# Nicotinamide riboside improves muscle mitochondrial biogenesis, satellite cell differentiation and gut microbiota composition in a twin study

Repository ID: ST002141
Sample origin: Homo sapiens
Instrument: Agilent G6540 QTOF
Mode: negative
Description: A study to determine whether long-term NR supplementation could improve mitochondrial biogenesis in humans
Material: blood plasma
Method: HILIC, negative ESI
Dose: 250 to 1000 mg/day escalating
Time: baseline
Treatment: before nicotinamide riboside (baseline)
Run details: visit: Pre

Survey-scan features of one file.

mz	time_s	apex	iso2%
609.004	99	7.7e2	-
811.005	99	7.6e2	-
552.995	100	9.7e2	-
599.000	100	9.3e2	-
492.994	100	9.3e2	-
490.998	100	9.2e2	-
489.001	100	1.0e3	-
693.002	100	8.8e2	-
610.998	100	8.0e2	-
291.007	100	7.7e2	-
460.993	101	9.4e2	-
432.996	101	9.3e2	-
771.007	101	8.3e2	-
776.994	101	7.9e2	-
362.992	101	7.8e2	-
423.002	101	1.0e3	-
386.993	101	1.0e3	-
334.995	101	9.7e2	-
692.991	101	9.7e2	-
653.000	101	8.9e2	-
707.002	101	8.7e2	-
398.996	101	8.5e2	-
651.000	101	7.6e2	-
396.994	102	1.2e3	-
520.997	102	1.1e3	-
887.010	102	8.1e2	-
389.001	102	7.5e2	-
636.999	103	9.8e2	-
324.994	103	8.8e2	-
328.989	103	8.7e2	-
240.990	103	8.4e2	-
394.988	103	8.1e2	-
512.990	103	7.9e2	-
516.994	103	7.8e2	-
745.002	103	7.5e2	-
296.999	103	1.0e3	-
438.995	103	1.0e3	-
545.001	103	9.0e2	-
392.992	103	7.6e2	-
548.999	104	9.8e2	-
577.004	104	8.8e2	-
741.010	104	8.5e2	-
585.002	104	8.3e2	-
509.001	104	7.9e2	-
314.995	105	8.5e2	-
250.993	105	8.0e2	-
382.999	105	1.0e3	-
823.002	105	7.7e2	-
168.990	105	7.4e2	-
256.987	106	9.7e2	-
453.000	106	8.8e2	-
292.988	106	7.8e2	-
236.981	106	7.5e2	-
619.004	106	9.5e2	-
482.994	106	9.3e2	-
258.998	106	8.7e2	-
416.994	106	8.2e2	-
488.994	107	9.8e2	-
368.990	107	9.4e2	-
524.997	107	8.7e2	-
442.992	107	7.8e2	-
566.997	108	8.7e2	-
683.000	108	8.0e2	-
268.988	108	1.1e3	-
634.999	108	8.3e2	-
620.999	109	1.0e3	-
598.994	109	8.9e2	-
428.997	109	8.5e2	-
336.992	109	1.0e3	-
647.002	109	9.2e2	-
352.995	109	8.1e2	-
536.996	109	7.8e2	-
318.986	110	1.1e3	-
550.997	110	8.6e2	-
815.007	110	7.9e2	-
709.005	110	7.5e2	-
558.996	111	8.8e2	-
602.998	111	8.5e2	-
711.002	111	8.5e2	-
458.997	111	8.4e2	-
791.005	111	7.6e2	-
452.994	111	1.0e3	-
669.003	111	9.8e2	-
532.991	111	9.8e2	-
515.000	111	8.9e2	-
849.001	111	8.7e2	-
661.000	111	8.7e2	-
577.005	111	8.5e2	-
412.991	111	8.2e2	-
681.004	111	8.2e2	-
683.007	111	8.1e2	-
700.995	111	8.1e2	-
415.000	111	8.1e2	-
535.002	111	7.9e2	-
506.997	111	7.9e2	-
657.006	111	7.8e2	-
511.000	111	7.8e2	-
607.003	111	7.7e2	-
418.993	112	1.0e3	-
594.997	112	9.8e2	-
578.998	112	8.9e2	-
729.000	112	8.6e2	-
693.004	112	8.3e2	-
87.009	112	8.2e2	-
685.003	112	8.1e2	-
613.002	112	8.1e2	-
566.994	112	7.6e2	-
630.996	112	7.4e2	-
340.999	112	9.9e2	-
362.990	112	9.8e2	-
560.996	112	9.1e2	-
404.994	112	8.1e2	-
723.009	112	7.8e2	-
747.013	112	7.4e2	-
384.994	113	1.1e3	-
580.996	113	1.1e3	-
344.988	113	1.1e3	-
434.994	113	9.9e2	-
526.995	113	9.3e2	-
567.004	113	9.0e2	-
420.993	113	8.7e2	-
528.998	113	8.4e2	-
644.999	113	8.2e2	-
737.005	113	7.8e2	-
346.997	113	7.5e2	-
518.994	114	1.1e3	-
508.993	114	1.1e3	-
466.995	114	1.1e3	-
388.996	114	1.0e3	-
499.001	114	1.0e3	-
570.997	114	9.5e2	-
605.005	114	9.5e2	-
745.005	114	8.3e2	-
611.003	114	8.2e2	-
648.993	114	8.1e2	-
514.996	114	7.9e2	-
400.997	114	1.0e3	-
494.996	114	1.0e3	-
424.991	114	9.9e2	-
721.005	114	8.2e2	-
314.994	114	7.9e2	-
625.008	114	7.7e2	-
517.001	114	7.7e2	-
505.003	115	9.5e2	-
431.001	115	9.0e2	-
410.993	115	8.6e2	-
593.000	115	8.4e2	-
633.003	115	8.1e2	-
476.991	115	8.0e2	-
332.998	116	1.2e3	-
244.989	116	1.1e3	-
406.998	116	9.9e2	-
344.983	116	9.3e2	-
689.004	116	8.5e2	-
506.989	116	8.3e2	-
447.003	116	7.7e2	-
804.996	116	7.6e2	-
781.019	116	7.4e2	-
492.991	116	9.0e2	-
478.997	116	8.9e2	-
259.001	116	8.6e2	-
384.988	116	8.1e2	-
500.994	117	1.0e3	-
396.992	117	9.6e2	-
449.000	117	9.2e2	-
414.995	117	7.7e2	-
709.001	117	7.5e2	-
328.988	117	7.4e2	-
334.994	117	9.8e2	-
372.994	117	9.1e2	-
777.005	117	7.7e2	-
263.104	118	9.9e2	-
380.997	118	8.6e2	-
417.003	118	8.4e2	-
785.012	118	8.2e2	-
542.995	118	8.0e2	-
548.998	119	9.6e2	-
769.002	119	9.5e2	-
508.988	119	9.4e2	-
622.996	119	8.7e2	-
539.002	119	8.4e2	-
307.001	119	8.3e2	-
284.995	119	8.1e2	-
598.997	119	8.0e2	-
650.998	119	7.8e2	-
318.985	119	1.1e3	-
416.995	119	1.0e3	-
538.996	119	9.9e2	-
324.992	119	9.9e2	-
316.988	119	9.5e2	-
691.003	119	8.4e2	-
535.007	119	8.2e2	-
282.999	119	7.4e2	-
436.995	120	8.6e2	-
569.004	120	7.7e2	-
422.998	120	1.1e3	-
483.001	120	1.0e3	-
552.999	120	9.4e2	-
256.986	120	9.3e2	-
563.002	120	9.1e2	-
368.997	120	8.9e2	-
653.004	120	8.3e2	-
242.988	120	8.3e2	-
577.001	120	8.1e2	-
280.983	120	7.5e2	-
745.011	120	7.5e2	-
827.011	120	7.4e2	-
292.986	121	8.5e2	-
524.994	121	8.3e2	-
754.998	121	8.1e2	-
341.004	121	7.8e2	-
809.002	121	7.6e2	-
458.990	122	1.1e3	-
340.999	122	1.0e3	-
505.000	122	8.9e2	-
344.991	122	8.0e2	-
649.000	122	8.0e2	-
714.999	122	7.9e2	-
608.991	122	7.6e2	-
716.998	122	7.5e2	-
678.996	122	7.5e2	-
426.990	122	9.1e2	-
634.997	122	8.5e2	-
430.993	122	8.4e2	-
669.006	122	8.1e2	-
809.011	122	7.4e2	-
390.999	123	1.1e3	-
540.998	123	9.3e2	-
661.008	123	8.1e2	-
522.992	123	8.1e2	-
302.990	123	7.9e2	-
488.997	123	1.1e3	-
727.000	123	8.3e2	-
759.001	123	7.7e2	-
703.006	123	7.5e2	-
640.997	123	7.5e2	-
456.995	124	1.2e3	-
400.992	124	9.2e2	-
546.994	124	8.1e2	-
744.998	124	7.7e2	-
533.001	124	7.7e2	-
497.001	124	7.7e2	-
581.007	124	7.7e2	-
388.988	124	7.6e2	-
544.997	125	1.0e3	-
382.998	125	9.5e2	-
402.994	125	8.9e2	-
520.995	125	9.7e2	-
671.007	125	9.5e2	-
379.001	125	9.4e2	-
274.995	125	9.4e2	-
713.009	125	8.6e2	-
463.001	125	8.1e2	-
943.002	125	7.6e2	-
604.999	126	9.7e2	-
346.994	126	9.6e2	-
615.006	126	7.7e2	-
757.011	126	7.5e2	-
502.995	127	1.1e3	-
512.996	127	9.6e2	-
332.996	127	9.4e2	-
316.988	127	9.4e2	-
897.010	127	8.2e2	-
460.993	127	8.1e2	-
699.000	127	7.6e2	-
368.989	127	1.0e3	-
576.994	127	8.8e2	-
378.995	127	8.6e2	-
314.994	127	8.3e2	-
632.997	127	8.2e2	-
710.993	127	8.1e2	-
418.993	128	1.1e3	-
230.988	128	1.0e3	-
484.997	128	9.8e2	-
771.008	128	9.2e2	-
588.993	128	8.9e2	-
262.994	128	8.4e2	-
723.001	128	8.1e2	-
352.991	128	7.8e2	-
550.992	128	1.1e3	-
530.998	128	9.9e2	-
348.992	128	8.7e2	-
721.008	128	7.4e2	-
717.000	128	7.4e2	-
318.989	129	1.0e3	-
679.004	129	7.4e2	-
482.995	130	1.1e3	-
631.005	130	9.8e2	-
508.992	130	9.6e2	-
436.995	130	8.8e2	-
515.000	130	8.8e2	-
622.997	130	8.5e2	-
536.992	130	8.2e2	-
733.010	130	8.2e2	-
773.014	130	7.4e2	-
420.997	130	1.0e3	-
354.987	130	8.4e2	-
682.999	130	8.3e2	-
506.990	130	8.2e2	-
532.993	130	8.0e2	-
702.993	130	7.8e2	-
639.000	130	7.7e2	-
454.997	131	1.1e3	-
338.995	131	9.9e2	-
584.998	131	9.7e2	-
617.001	131	8.6e2	-
414.993	131	8.0e2	-
360.992	131	7.7e2	-
755.003	131	7.6e2	-
556.994	131	9.3e2	-
506.997	131	8.9e2	-
456.992	131	8.6e2	-
446.992	131	8.5e2	-
558.987	131	7.7e2	-
637.004	131	7.6e2	-
518.995	132	1.2e3	-
554.997	132	1.0e3	-
569.002	132	8.3e2	-
404.990	132	8.2e2	-
827.003	132	7.8e2	-
690.998	132	7.7e2	-
610.997	132	7.7e2	-
366.994	132	7.7e2	-
538.990	132	7.5e2	-
745.005	132	7.5e2	-
346.994	133	1.1e3	-
324.994	133	1.1e3	-
274.996	133	7.8e2	-
645.000	133	7.6e2	-
546.995	133	1.1e3	-
537.000	133	9.0e2	-
463.001	133	8.5e2	-
765.007	133	7.7e2	-
430.999	134	9.7e2	-
504.998	134	9.6e2	-
709.003	134	9.3e2	-
426.990	134	8.1e2	-
580.999	134	8.8e2	-
341.000	134	8.4e2	-
460.995	134	7.7e2	-
438.996	135	1.0e3	-
697.003	135	1.0e3	-
925.002	135	7.6e2	-
517.001	136	1.1e3	-
356.996	136	1.1e3	-
540.998	136	9.8e2	-
362.995	136	9.3e2	-
497.000	136	8.5e2	-
688.999	136	7.7e2	-
725.004	137	8.5e2	-
259.000	137	8.0e2	-
444.992	137	7.4e2	-
390.993	137	7.4e2	-
226.995	138	1.1e3	-
418.994	138	8.8e2	-
492.994	138	8.6e2	-
508.999	138	7.9e2	-
503.001	138	7.6e2	-
522.997	138	9.1e2	-
518.984	138	7.9e2	-
654.997	138	7.9e2	-
306.999	139	9.9e2	-
476.993	139	9.5e2	-
569.001	139	8.7e2	-
789.005	139	8.6e2	-
665.003	139	8.1e2	-
550.998	139	8.0e2	-
461.001	139	8.0e2	-
226.977	139	7.5e2	-
636.994	139	7.4e2	-
366.994	139	8.1e2	-
180.989	139	7.8e2	-
412.996	139	7.7e2	-
320.998	140	8.8e2	-
488.994	140	8.8e2	-
302.993	140	8.7e2	-
761.004	140	8.0e2	-
643.000	140	7.4e2	-
344.985	141	1.1e3	-
378.997	141	1.0e3	-
248.960	141	1.0e3	-
544.997	141	8.4e2	-
672.992	141	8.3e2	-
452.994	141	7.9e2	-
631.000	141	7.5e2	-
374.989	141	1.0e3	-
426.994	141	1.0e3	-
380.995	141	9.9e2	-
482.989	141	9.8e2	-
632.994	141	9.3e2	-
324.994	141	9.3e2	-
288.991	141	9.0e2	-
388.996	141	8.0e2	-
815.015	141	7.5e2	-
400.992	142	1.1e3	-
456.995	142	9.2e2	-
570.999	142	9.0e2	-
536.994	142	8.8e2	-
805.004	142	8.7e2	-
336.989	142	8.2e2	-
